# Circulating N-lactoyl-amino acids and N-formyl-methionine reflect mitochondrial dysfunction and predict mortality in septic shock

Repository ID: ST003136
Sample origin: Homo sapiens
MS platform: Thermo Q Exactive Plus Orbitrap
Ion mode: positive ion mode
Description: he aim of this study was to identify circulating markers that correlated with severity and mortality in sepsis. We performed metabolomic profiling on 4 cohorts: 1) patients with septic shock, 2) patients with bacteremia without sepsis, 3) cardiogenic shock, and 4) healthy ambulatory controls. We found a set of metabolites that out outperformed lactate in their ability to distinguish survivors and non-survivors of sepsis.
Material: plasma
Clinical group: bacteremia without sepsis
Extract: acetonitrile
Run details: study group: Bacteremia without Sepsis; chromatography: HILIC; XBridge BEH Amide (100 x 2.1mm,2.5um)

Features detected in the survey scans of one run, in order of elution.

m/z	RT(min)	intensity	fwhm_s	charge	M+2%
820.583	1.50	8.7e5	5	1	-
89.952	1.50	7.8e5	6	-	-
764.558	1.50	6.3e5	5	-	-
92.731	1.50	6.0e5	5	-	-
850.668	1.50	5.8e5	11	1	29
88.288	1.50	5.6e5	5	-	-
87.509	1.50	5.5e5	5	-	-
822.598	1.50	4.7e5	6	1	-
251.185	1.50	4.6e5	6	-	-
876.683	1.50	4.3e5	12	1	-
840.622	1.50	4.3e5	7	-	-
85.173	1.50	4.0e5	5	-	-
874.667	1.50	3.6e5	8	1	-
325.248	1.50	3.4e5	7	-	-
872.652	1.50	3.2e5	6	-	-
155.143	1.50	2.9e5	6	-	-
774.544	1.50	2.8e5	5	-	-
776.560	1.50	2.1e5	7	-	-
92.955	1.50	2.1e5	5	-	-
824.614	1.50	2.0e5	11	-	-
845.623	1.50	1.9e5	5	-	-
262.038	1.50	1.6e5	8	-	-
154.123	1.50	1.4e5	5	-	-
750.544	1.52	6.4e5	7	1	-
752.559	1.52	4.5e5	11	1	-
84.393	1.52	4.2e5	8	-	-
86.726	1.52	4.0e5	5	-	-
748.526	1.52	4.0e5	9	1	-
778.537	1.52	3.5e5	6	-	-
195.639	1.52	2.4e5	6	-	-
85.508	1.52	2.1e5	7	-	-
88.512	1.52	1.8e5	9	-	-
153.127	1.52	1.8e5	7	-	-
778.574	1.52	1.7e5	7	-	-
88.507	1.52	1.1e5	5	-	-
124.998	1.52	1.1e5	9	-	-
211.144	1.52	1.0e5	6	-	-
82.506	1.52	9.7e4	6	-	-
125.000	1.54	5.7e5	20	-	-
754.538	1.54	5.6e5	7	1	-
